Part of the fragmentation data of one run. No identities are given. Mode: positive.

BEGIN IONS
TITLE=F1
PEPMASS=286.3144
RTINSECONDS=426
131.0328 516
137.0625 500
146.9121 524
176.8927 508
187.0642 425
188.0863 491
194.9884 541
198.9125 999
202.0997 549
206.9094 425
210.0502 441
231.9307 500
252.9405 541
260.9132 599
262.9069 508
268.1800 433
269.9265 624
278.9490 958
END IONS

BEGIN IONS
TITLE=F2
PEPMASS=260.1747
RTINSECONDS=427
152.9524 520
173.9324 363
182.9389 357
183.9497 339
191.9517 436
198.9211 497
200.9254 836
216.9318 720
218.0042 381
218.9379 593
226.9088 375
227.1037 351
236.9474 999
237.9454 490
238.9466 345
241.9599 375
244.9316 351
258.2806 369
END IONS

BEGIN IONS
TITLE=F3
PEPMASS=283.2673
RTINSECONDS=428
99.0807 670
107.0849 697
139.8916 946
147.1220 776
161.0694 999
189.0237 776
210.1194 710
215.0932 697
216.9330 841
224.1292 880
225.1315 880
226.8878 894
234.9379 815
242.9106 999
252.9447 736
261.1093 697
261.9139 894
270.9181 710
END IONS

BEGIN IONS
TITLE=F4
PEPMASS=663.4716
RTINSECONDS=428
129.1058 379
207.1299 353
294.1422 274
321.2360 398
337.2174 353
343.2234 999
344.2346 313
345.2205 281
345.2463 411
355.2278 340
361.2509 287
363.2314 477
363.2460 411
401.2424 438
578.3146 464
598.2739 503
608.1130 359
663.4797 940
END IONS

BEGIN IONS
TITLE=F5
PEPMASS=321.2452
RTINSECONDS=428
145.0174 715
153.0218 756
154.9406 770
164.0330 756
171.0471 770
177.1178 742
177.1681 770
184.9579 783
198.1413 810
203.0543 918
214.8976 837
220.1369 810
231.0980 783
252.9131 824
266.1469 797
294.9175 851
295.7932 999
297.9346 851
END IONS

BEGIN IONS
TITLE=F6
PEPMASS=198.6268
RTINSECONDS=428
97.0978 218
119.0239 239
122.0677 250
131.0578 271
132.0851 295
133.1026 387
136.0811 267
138.9530 440
140.9616 380
146.1027 218
156.9627 999
158.9729 622
160.1009 236
163.1040 225
168.1108 236
174.9739 506
176.9814 443
187.1271 271
END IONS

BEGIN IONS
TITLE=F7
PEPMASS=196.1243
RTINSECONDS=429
95.0903 397
97.9922 373
99.0490 433
107.0437 728
109.1023 445
113.0500 505
132.0851 391
136.0671 421
138.0592 433
138.9570 415
140.0776 445
141.0970 445
150.0983 788
156.9619 686
168.1127 999
173.0388 391
182.1295 530
193.0617 391
END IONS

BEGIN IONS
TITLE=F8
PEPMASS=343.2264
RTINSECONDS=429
95.0844 289
105.0679 202
124.1234 215
151.0293 294
189.0921 272
191.0704 219
206.8722 184
231.0949 223
232.8621 206
258.1463 197
259.1769 280
261.1061 206
269.1293 241
291.8972 223
300.0285 267
312.9294 245
341.2044 188
343.2251 999
END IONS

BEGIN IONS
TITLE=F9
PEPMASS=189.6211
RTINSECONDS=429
95.0923 651
96.9959 972
105.0679 553
107.0869 776
110.9770 660
113.0613 678
123.9549 606
125.0319 642
126.0420 740
130.0846 571
131.0514 598
141.0206 705
141.1003 722
150.1257 571
162.9794 606
167.0377 580
183.0710 571
187.0614 999
END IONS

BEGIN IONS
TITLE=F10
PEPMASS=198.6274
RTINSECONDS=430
104.0362 216
119.0131 282
125.0764 223
138.0663 220
138.9543 472
140.9592 485
141.0923 223
141.1254 318
153.0274 279
156.9628 459
158.9737 999
159.1062 426
160.1021 223
174.9742 544
175.0316 269
176.9839 498
177.1178 246
187.1186 370
END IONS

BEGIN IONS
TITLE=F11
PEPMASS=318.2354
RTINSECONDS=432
125.1365 602
141.1308 999
151.1418 442
175.0816 427
190.1719 420
192.9594 458
195.9177 610
215.8907 450
222.9480 587
246.2290 458
248.9384 503
248.9660 458
256.0784 435
278.9034 420
287.9494 427
292.9352 465
293.0714 427
307.8873 420
END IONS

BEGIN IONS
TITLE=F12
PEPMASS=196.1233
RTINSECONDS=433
97.9882 260
110.9791 312
112.9904 279
115.9565 223
116.9810 265
133.1049 284
134.1010 303
138.0616 312
138.9503 213
139.0079 289
139.9504 237
141.0237 237
152.9529 189
153.9686 298
156.9642 218
162.9388 223
174.9754 999
191.0566 260
END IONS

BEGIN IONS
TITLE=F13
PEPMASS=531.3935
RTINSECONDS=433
235.0325 206
251.1091 193
311.1950 164
313.2076 158
334.8971 187
339.2121 164
341.3046 187
358.8717 168
383.2550 171
392.8434 177
440.2708 197
465.2961 180
469.3041 222
487.3249 184
493.3443 203
501.3163 193
515.3053 171
531.3922 999
END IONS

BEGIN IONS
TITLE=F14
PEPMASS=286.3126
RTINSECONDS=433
144.0317 442
153.0267 464
162.0103 521
181.0139 450
189.0251 507
192.9567 400
207.0359 400
208.9239 392
212.9154 435
223.0351 999
227.0641 421
234.9349 735
243.0664 392
248.9503 492
259.9080 514
265.1608 392
267.1609 407
270.8493 528
END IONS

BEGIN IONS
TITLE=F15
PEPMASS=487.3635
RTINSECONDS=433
107.0931 67
195.1051 59
237.1394 59
276.8896 64
282.9127 71
294.9107 56
302.8931 60
338.2085 72
387.8616 73
410.9961 104
425.0294 75
434.8962 56
437.2069 69
444.2888 66
449.9784 67
455.3346 70
484.3109 61
487.3681 999
END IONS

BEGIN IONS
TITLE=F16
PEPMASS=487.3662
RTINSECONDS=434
257.2326 122
268.0920 94
282.9060 148
298.2833 103
303.3574 94
355.3103 94
369.8923 103
372.8761 95
373.2336 99
376.2463 112
381.0756 106
389.8867 95
408.3336 94
409.2429 117
419.2029 95
429.8641 121
465.3519 97
487.3652 999
END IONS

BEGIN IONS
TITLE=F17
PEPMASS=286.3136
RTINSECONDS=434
106.0207 416
145.1013 405
155.9480 350
168.1185 355
173.0336 405
189.0223 355
198.9153 394
207.0386 999
214.9202 361
219.0722 633
222.9183 439
223.0274 672
225.0425 505
239.0341 361
241.0496 361
253.9078 389
269.9265 416
276.9194 372
END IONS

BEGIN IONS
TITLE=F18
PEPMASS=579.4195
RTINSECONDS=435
122.0589 93
135.0013 101
137.1581 84
233.0748 80
279.9147 110
309.2017 89
370.9034 126
376.9067 100
449.4213 100
457.8607 93
465.3562 91
467.3537 999
467.9830 80
468.3572 159
469.3790 80
486.8018 93
561.2983 91
576.3683 107
END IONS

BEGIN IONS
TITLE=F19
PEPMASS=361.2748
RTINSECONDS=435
133.0697 999
151.1173 516
176.8980 532
212.9241 467
238.1150 572
241.1063 467
242.9268 419
251.0586 556
258.9175 427
269.3089 427
278.9300 459
300.9117 459
301.1776 693
319.2131 435
320.9012 508
338.9108 612
339.9016 483
357.2675 475
END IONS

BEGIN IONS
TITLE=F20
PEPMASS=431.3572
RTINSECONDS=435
121.1065 92
123.0811 95
123.1219 95
151.0770 999
152.0815 253
175.1106 240
191.1097 174
192.1172 94
202.1054 122
217.1206 92
221.1222 159
273.9007 113
312.9313 128
326.3714 112
329.3696 89
368.8978 103
385.2321 92
429.3140 95
END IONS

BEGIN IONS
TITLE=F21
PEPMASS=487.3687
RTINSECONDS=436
220.9364 618
273.2357 854
276.8929 723
280.1012 605
291.2413 736
302.1143 841
310.8873 762
312.9034 605
318.9892 723
324.8774 631
335.8665 999
354.7216 788
397.3610 683
399.8643 828
408.8364 762
413.3032 762
443.8442 631
444.3727 775
END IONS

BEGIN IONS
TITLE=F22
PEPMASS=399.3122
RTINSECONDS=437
111.1196 116
163.0201 121
171.0107 119
198.9406 154
208.0274 116
209.0534 116
265.8645 147
280.8911 134
282.8960 165
283.8608 130
297.1467 116
297.8916 182
317.2144 119
327.8777 156
330.4034 193
364.3593 119
397.3372 136
399.3117 999
END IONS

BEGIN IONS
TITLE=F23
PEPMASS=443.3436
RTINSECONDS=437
109.1070 481
120.0815 609
135.1276 636
188.1491 490
189.1665 508
203.1926 590
204.1832 536
233.2267 454
248.1659 472
253.2075 508
301.0049 663
319.3660 536
364.8761 490
367.3055 454
377.2043 609
380.8192 999
420.1854 472
423.0705 490
END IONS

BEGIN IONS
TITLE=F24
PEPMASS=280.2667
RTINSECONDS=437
95.0826 384
97.9922 348
101.9519 999
107.0849 405
109.1048 434
136.9414 413
143.9958 492
154.9456 384
163.9183 348
167.9214 500
176.9166 384
196.9218 405
205.9115 398
210.9251 420
212.9183 565
234.8983 456
236.8575 434
265.1025 384
END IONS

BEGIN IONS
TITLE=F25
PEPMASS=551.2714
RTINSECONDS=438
198.9714 126
300.8875 150
321.2395 119
337.2686 124
371.3214 124
380.8114 129
386.1663 124
407.2846 134
418.1197 157
464.8455 124
486.8545 200
487.3157 131
495.2807 203
496.2805 248
509.2424 138
523.2743 300
549.3487 124
551.2700 999
END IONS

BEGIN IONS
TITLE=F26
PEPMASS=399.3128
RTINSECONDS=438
112.9946 195
150.1257 195
173.0860 202
200.1550 210
204.9189 281
250.9419 198
271.1245 225
275.2032 228
291.8564 254
294.8902 303
297.8985 258
301.8998 225
329.8755 206
357.8508 232
368.8634 191
374.9157 206
375.8874 299
399.3118 999
END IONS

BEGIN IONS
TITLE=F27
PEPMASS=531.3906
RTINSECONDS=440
176.0758 150
227.0647 146
233.1993 130
247.1855 203
259.0552 166
314.9146 137
315.1866 133
319.2131 230
332.0224 137
365.8347 236
377.0072 203
411.2947 173
412.8582 140
452.1848 223
464.8197 146
487.2850 166
501.3554 186
531.3898 999
END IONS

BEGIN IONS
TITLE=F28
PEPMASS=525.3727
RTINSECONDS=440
137.0672 477
179.0672 374
282.1032 342
283.1839 316
320.1775 322
322.8932 354
388.8852 374
392.8907 354
405.8720 361
447.4405 354
462.8267 496
465.3351 999
465.3777 458
466.3614 419
473.1334 406
483.3802 574
522.6047 387
523.3216 432
END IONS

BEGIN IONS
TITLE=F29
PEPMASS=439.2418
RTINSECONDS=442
155.0373 317
281.2248 292
283.2677 329
297.9878 323
309.2192 347
319.2130 262
322.9039 402
337.2056 999
338.2159 353
340.2245 262
344.8877 317
349.8693 372
353.9049 292
354.8378 378
356.9064 360
364.8705 329
387.3522 372
437.2515 292
END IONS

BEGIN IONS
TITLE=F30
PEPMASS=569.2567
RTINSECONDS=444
226.9565 123
254.9967 111
292.1965 125
330.9318 111
380.8192 128
392.3032 104
418.7995 130
420.1977 106
423.8159 120
432.7987 142
436.2836 118
452.9426 116
492.1118 144
494.7864 120
494.8263 111
521.1815 118
553.3769 106
569.2606 999
END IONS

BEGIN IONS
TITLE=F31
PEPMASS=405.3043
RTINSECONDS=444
123.0785 276
123.1188 303
137.1348 267
151.0771 999
177.0919 258
180.9524 221
191.1034 271
235.0691 240
266.0560 240
284.8710 316
309.1807 253
334.9007 235
339.2287 276
341.2421 226
341.4076 276
343.1602 253
359.3620 312
388.1595 253
END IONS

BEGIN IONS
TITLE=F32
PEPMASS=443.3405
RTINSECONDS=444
118.9914 310
120.0902 316
154.9332 293
231.1433 305
262.2554 277
284.8676 327
295.2115 277
300.8944 293
302.8931 265
309.9826 327
319.8570 271
334.2455 327
380.1321 361
381.8841 299
387.3405 282
416.3229 265
441.3460 299
443.3372 999
END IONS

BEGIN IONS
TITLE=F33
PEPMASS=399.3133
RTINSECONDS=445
98.0966 318
109.1064 394
161.0972 288
191.1034 308
229.9890 303
235.1790 262
264.2689 257
279.1959 257
299.2465 272
311.8811 328
318.1899 278
326.8785 282
331.3772 328
341.1870 298
356.8951 262
358.0164 293
397.2063 328
399.3123 999
END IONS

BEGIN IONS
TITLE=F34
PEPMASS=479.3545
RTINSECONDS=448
162.9426 681
177.1099 604
198.9125 725
216.9330 604
248.9483 549
254.2505 626
273.1791 922
304.1869 571
317.1776 593
336.0380 735
397.1389 637
397.8094 582
404.1098 571
415.1406 878
417.1558 615
477.1200 560
479.3505 999
479.3612 835
END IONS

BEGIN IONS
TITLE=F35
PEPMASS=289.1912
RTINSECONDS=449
119.0934 438
123.1285 445
133.9697 394
143.0540 474
146.0546 379
148.0577 496
166.0477 423
177.0966 489
180.9443 467
206.9066 365
216.0340 467
240.9487 474
245.1839 510
248.1628 999
251.1721 394
252.9067 372
267.1686 613
285.1780 365
END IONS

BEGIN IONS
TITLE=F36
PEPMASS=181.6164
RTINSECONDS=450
93.0731 482
95.0865 392
97.9912 508
101.9532 999
122.0193 446
122.0589 500
122.9510 392
123.9505 339
134.9227 490
140.9576 839
142.9588 401
152.9479 437
153.0193 437
158.9823 366
159.0551 455
159.0952 526
174.9895 490
176.9881 410
END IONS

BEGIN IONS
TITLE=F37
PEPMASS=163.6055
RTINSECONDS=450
97.9922 309
119.0891 309
120.9554 349
121.0934 503
124.1123 439
124.9763 146
128.9657 374
129.9756 528
134.0618 398
134.0964 349
134.9435 398
135.1055 999
136.1112 512
149.1178 455
END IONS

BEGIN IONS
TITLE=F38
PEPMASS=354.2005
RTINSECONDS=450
110.9770 97
147.0834 141
173.0624 107
177.0437 109
191.9462 151
198.8900 114
233.1021 116
267.1652 427
268.1717 206
272.9595 112
277.8972 124
285.1779 619
294.9210 164
303.0767 105
303.1869 999
304.1907 244
305.2198 200
322.2426 103
END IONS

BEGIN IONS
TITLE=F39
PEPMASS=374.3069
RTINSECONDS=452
113.0623 431
184.9010 443
194.9189 443
214.9151 375
240.2726 356
244.9845 393
267.0861 412
267.1641 331
274.8896 606
276.8828 306
291.1248 312
292.9066 375
304.2558 306
310.9153 656
312.9132 999
330.9281 443
336.8813 319
374.3094 381
END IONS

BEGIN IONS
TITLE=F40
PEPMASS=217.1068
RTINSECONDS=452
119.0652 616
125.9415 490
138.9516 392
150.0135 508
167.0031 321
174.9710 330
176.9007 277
176.9457 455
189.0237 392
191.9434 571
199.9974 384
200.1466 518
200.9498 999
201.9498 410
END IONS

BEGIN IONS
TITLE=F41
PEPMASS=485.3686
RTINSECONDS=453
237.1118 462
258.8918 454
280.9312 545
302.8931 471
307.1927 537
312.9118 396
314.8828 413
322.8717 561
359.8715 454
366.8594 553
369.8387 503
375.3166 388
376.9377 570
395.8549 495
402.8026 380
421.8638 388
424.4798 652
485.3676 999
END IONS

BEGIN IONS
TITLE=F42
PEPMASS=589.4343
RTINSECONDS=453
95.0884 185
151.1491 212
201.1022 244
236.9310 191
249.1136 171
321.2181 167
385.1814 153
395.0792 181
404.0538 212
410.8791 226
443.1569 181
474.8492 160
479.3595 185
485.3057 230
522.8229 223
538.7465 205
569.3805 150
589.4383 999
END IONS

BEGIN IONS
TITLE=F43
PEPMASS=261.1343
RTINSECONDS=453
97.9882 260
117.9948 265
131.0032 492
133.0935 289
160.9658 260
186.9172 294
186.9716 279
199.0641 251
200.9247 388
210.9222 317
218.9393 488
220.9378 355
232.9375 260
236.9516 999
238.9524 251
252.9479 251
254.9654 275
259.0392 275
END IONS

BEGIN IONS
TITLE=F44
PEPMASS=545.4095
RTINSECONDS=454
163.0862 244
184.1036 236
187.1540 232
197.0782 216
294.8970 228
296.8997 197
305.2599 228
329.1601 216
339.9786 224
374.8463 212
383.1725 205
414.3315 240
451.8378 201
461.3721 205
481.8832 228
505.2756 220
543.3711 201
545.4061 999
END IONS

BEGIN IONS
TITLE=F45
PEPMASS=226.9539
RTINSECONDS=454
96.9371 328
97.9922 418
101.9499 999
120.9970 373
128.1443 380
129.0561 350
131.0055 261
159.1354 179
165.0593 373
166.0682 418
176.9404 440
191.9462 350
196.9246 432
199.0697 470
200.9563 149
END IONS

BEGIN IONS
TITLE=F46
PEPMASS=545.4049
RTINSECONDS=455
123.0481 225
188.9854 202
209.1052 202
286.8866 206
343.1381 252
355.8657 313
374.8309 210
380.8813 229
397.8094 210
404.9904 198
416.8997 214
422.2358 195
422.8290 206
442.9935 275
459.7790 255
461.2738 244
479.1958 206
545.4094 999
END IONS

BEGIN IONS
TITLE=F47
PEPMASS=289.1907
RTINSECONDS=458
97.9902 503
109.1002 999
120.0912 471
147.1196 601
158.9989 585
177.0304 528
177.1655 560
195.9205 503
208.1279 503
225.1685 503
226.1675 536
227.1876 495
230.0795 520
235.1766 609
252.1414 585
266.1859 552
269.9232 495
285.1096 560
END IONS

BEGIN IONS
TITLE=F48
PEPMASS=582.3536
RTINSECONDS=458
121.0999 186
203.1848 189
319.1230 195
364.8799 177
450.3964 171
495.3123 254
496.3159 278
497.3158 168
497.3472 278
513.3295 999
514.3328 210
531.3450 588
533.3517 334
534.3552 343
536.0798 251
541.3268 177
559.3372 414
560.3427 198
END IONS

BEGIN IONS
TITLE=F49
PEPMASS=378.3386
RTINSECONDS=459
95.0554 320
98.9777 326
107.0499 342
164.1120 369
224.9106 369
262.9198 315
274.8940 385
276.8975 641
277.9039 673
278.9034 401
291.2108 331
293.1775 369
294.9024 999
311.1928 994
312.9160 401
318.8861 379
335.1994 326
342.1508 326
END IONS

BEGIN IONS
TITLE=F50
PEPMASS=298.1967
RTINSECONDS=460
121.1055 526
135.0383 435
164.9519 488
186.9255 724
211.0667 450
212.9241 618
215.9200 473
217.9014 526
224.1114 587
232.1156 519
232.9310 999
234.9288 442
250.9451 869
251.8886 458
265.8613 610
272.3088 488
274.9326 435
278.9100 496
END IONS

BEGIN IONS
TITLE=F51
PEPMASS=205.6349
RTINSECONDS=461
97.0155 426
110.9749 280
122.9532 378
125.9862 329
129.0199 329
131.0030 999
132.9305 323
132.9902 274
135.1031 323
144.0006 231
162.9566 420
164.9749 487
174.9552 366
175.1369 244
177.0437 396
180.9658 299
189.0455 286
192.9511 280
END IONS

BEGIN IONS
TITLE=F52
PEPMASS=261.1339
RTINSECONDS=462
97.9941 393
112.9967 456
140.0046 362
145.1061 527
148.8968 417
175.0132 409
182.9416 448
199.9073 488
200.9342 999
212.9241 417
216.9389 370
218.9328 763
224.8867 393
236.9510 417
237.0199 283
237.9369 378
247.1261 417
254.9585 362
END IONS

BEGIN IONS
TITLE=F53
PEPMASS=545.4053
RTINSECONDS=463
135.0013 503
200.9160 341
209.0045 349
256.9103 471
263.1393 374
301.8860 463
359.8753 390
361.0920 512
370.8728 366
389.8984 463
409.8632 366
430.8715 357
447.2090 528
449.1344 471
490.8103 382
501.3681 528
514.2939 357
545.4083 999
END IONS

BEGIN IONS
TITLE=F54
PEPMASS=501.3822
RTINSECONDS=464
107.9702 156
216.9271 113
282.1801 116
285.1869 125
296.3205 111
338.8603 127
354.8640 136
357.2261 134
357.8771 129
360.0603 154
376.8256 125
393.3130 147
404.8703 131
434.2034 125
464.3564 109
486.2663 109
498.3742 113
501.3812 999
END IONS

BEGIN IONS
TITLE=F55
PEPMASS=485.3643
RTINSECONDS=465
124.9540 238
181.0889 361
189.0483 242
261.2026 290
276.8896 264
288.1082 273
304.2593 277
305.2738 277
314.9111 304
323.3296 330
353.1939 242
383.1608 242
411.8560 238
420.8098 255
422.8577 238
434.8713 269
483.3899 682
485.3693 999
END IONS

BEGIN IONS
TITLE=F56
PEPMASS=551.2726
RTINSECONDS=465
123.0437 227
212.0596 205
223.0936 176
252.9194 179
257.1400 179
304.0823 187
319.1278 201
322.8753 249
385.3689 172
425.3126 176
451.7955 223
454.7700 205
481.3729 187
506.8425 176
523.2724 307
523.3068 176
548.1552 212
551.2729 999
END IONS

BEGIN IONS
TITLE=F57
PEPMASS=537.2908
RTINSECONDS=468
177.1681 120
198.9349 111
232.9350 99
253.1157 102
285.0457 117
298.9333 117
309.0722 113
311.2313 108
349.2962 104
394.8735 109
437.2714 143
438.8271 122
445.2289 92
459.4718 141
509.2953 282
510.3095 90
510.3568 102
537.2913 999
END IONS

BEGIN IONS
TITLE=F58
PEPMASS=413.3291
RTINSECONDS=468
140.9592 210
161.1321 150
162.9413 144
175.0052 186
210.9598 165
230.9407 153
240.1492 186
252.8719 183
274.8996 159
294.9483 168
311.9057 162
334.8621 303
338.1939 189
344.8766 162
368.8863 168
370.8788 222
372.8992 174
413.3272 999
END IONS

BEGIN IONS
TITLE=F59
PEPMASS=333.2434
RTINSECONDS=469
127.0069 398
128.9950 483
156.0823 542
204.9389 432
232.2854 601
236.9280 347
240.2695 423
241.1217 432
256.8880 508
269.9232 711
272.9364 457
274.8870 500
276.8951 898
289.8911 432
292.9182 440
301.1672 999
310.9259 372
328.9279 406
END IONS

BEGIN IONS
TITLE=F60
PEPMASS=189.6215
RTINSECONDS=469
103.9611 315
107.0823 270
110.1045 260
114.9173 281
123.9638 309
134.0979 381
144.9623 370
146.0955 309
149.1218 999
159.0952 320
166.9799 177
173.0205 88
186.0503 210
END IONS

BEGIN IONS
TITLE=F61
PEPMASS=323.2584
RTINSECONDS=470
105.0718 532
119.0131 607
123.1159 672
127.0786 486
133.1026 999
145.0989 495
147.0182 541
147.1148 504
175.1474 579
213.0810 570
238.1365 486
240.1061 523
243.0912 476
246.2353 616
273.1305 523
299.1932 803
319.1910 775
320.2021 765
END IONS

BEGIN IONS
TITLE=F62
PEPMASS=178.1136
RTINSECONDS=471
91.0566 359
93.9044 437
95.0515 312
95.0845 437
96.0905 367
107.0847 359
109.1023 999
119.0196 492
119.0936 468
122.9488 351
133.0453 289
133.1020 570
135.1216 382
136.1136 351
137.1371 382
146.0089 398
157.0260 390
169.1057 476
END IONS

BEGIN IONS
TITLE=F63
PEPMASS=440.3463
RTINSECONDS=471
125.1009 49
129.0977 50
165.1245 49
175.1537 85
219.2104 56
225.1405 52
239.2003 51
263.2418 132
319.1979 792
320.2015 95
323.1901 75
337.2094 999
337.3316 51
338.2134 213
339.2163 67
355.2181 62
356.2198 61
421.2059 64
END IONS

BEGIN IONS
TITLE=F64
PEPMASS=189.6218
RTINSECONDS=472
93.0712 280
98.0966 269
105.9429 300
106.9052 316
107.0869 305
109.0316 228
125.1321 264
131.9639 248
133.1026 269
134.0957 295
134.1217 176
139.0063 321
149.1204 999
149.9331 223
150.1232 181
151.1516 233
155.0645 150
156.0922 124
END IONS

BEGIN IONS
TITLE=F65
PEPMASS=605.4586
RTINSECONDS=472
165.1334 36
231.0102 41
278.1859 43
289.1578 56
290.1623 42
304.8961 44
319.1997 135
320.2012 55
323.1939 66
325.2155 999
326.2186 263
337.2071 147
337.2720 106
338.2163 53
339.2818 35
342.2023 39
398.2502 50
489.1274 44
END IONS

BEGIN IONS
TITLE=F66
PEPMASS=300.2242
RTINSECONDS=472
92.0583 446
95.0885 467
103.0803 417
111.1185 431
115.0047 438
115.0837 446
122.1095 676
133.1026 417
137.1348 410
164.1503 453
168.1573 481
190.9136 417
223.1028 481
227.0947 460
241.1588 410
263.1393 410
281.1826 999
281.2148 611
END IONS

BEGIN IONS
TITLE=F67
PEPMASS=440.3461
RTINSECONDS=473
121.1021 298
164.0865 317
175.1527 389
179.1471 509
200.9301 312
278.9067 327
279.0762 307
319.1990 653
320.1975 567
321.2083 360
337.2093 663
338.2123 836
371.2441 317
399.2443 999
401.2544 303
410.8953 317
416.8144 341
417.2600 346
END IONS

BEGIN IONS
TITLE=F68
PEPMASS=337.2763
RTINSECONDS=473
121.1021 270
135.1147 284
139.1112 270
140.1129 284
145.0174 294
158.0552 270
158.9447 260
209.0918 327
233.1082 298
238.0566 332
241.1094 279
247.1011 260
259.1234 322
268.9269 407
281.1842 436
299.1883 303
317.2053 649
319.1975 999
END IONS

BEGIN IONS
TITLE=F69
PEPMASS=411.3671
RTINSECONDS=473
95.0860 365
109.1035 625
119.0873 614
121.1019 762
123.1190 359
133.1034 543
135.1187 780
147.1180 698
149.1320 999
161.1342 905
162.1369 599
163.1481 432
175.1504 617
177.1647 651
191.1804 798
201.1664 526
205.1583 418
339.3001 362
END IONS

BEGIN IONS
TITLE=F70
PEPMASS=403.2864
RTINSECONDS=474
91.0547 363
177.0860 390
189.1632 390
215.1428 356
240.1246 438
244.1287 445
299.1364 342
307.1439 335
319.1992 999
337.2079 897
337.2759 370
338.2342 397
338.2854 390
355.2184 465
360.2341 452
361.2206 342
401.2384 431
403.2893 342
END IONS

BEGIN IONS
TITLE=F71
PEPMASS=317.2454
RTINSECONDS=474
95.0855 459
107.0863 408
111.1163 438
121.1018 999
123.1195 459
125.0944 404
135.1185 982
137.1313 302
139.1120 582
149.1362 472
163.1505 519
177.1632 391
191.1839 421
217.0766 455
247.2450 519
248.2522 748
265.2566 667
281.1647 298
END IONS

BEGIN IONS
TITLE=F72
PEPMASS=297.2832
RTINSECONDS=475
91.0547 292
92.0629 284
93.0723 462
95.0878 805
97.0674 359
97.1031 379
107.0866 814
109.1030 560
111.0822 249
121.1033 999
125.0935 257
135.1178 656
141.0474 276
145.0150 261
149.1337 446
170.9326 269
176.9404 659
264.0731 245
END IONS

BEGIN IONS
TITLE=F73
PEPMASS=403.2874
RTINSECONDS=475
95.0923 214
110.1024 162
158.9647 205
227.1816 190
233.0991 162
247.1730 153
262.9133 153
269.9265 156
282.9228 178
319.1969 536
322.2820 175
325.2075 169
337.0018 160
337.2112 999
337.2759 162
339.2195 169
355.2206 271
360.2681 150
END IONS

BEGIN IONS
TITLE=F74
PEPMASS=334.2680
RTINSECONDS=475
109.1064 755
153.0390 674
165.0567 697
189.0155 755
215.1165 651
247.0948 674
247.2475 674
251.1690 743
258.8774 651
265.2646 616
266.1891 790
273.1436 999
274.9029 732
293.1907 639
307.1893 639
312.9249 616
319.2170 627
321.2823 697
END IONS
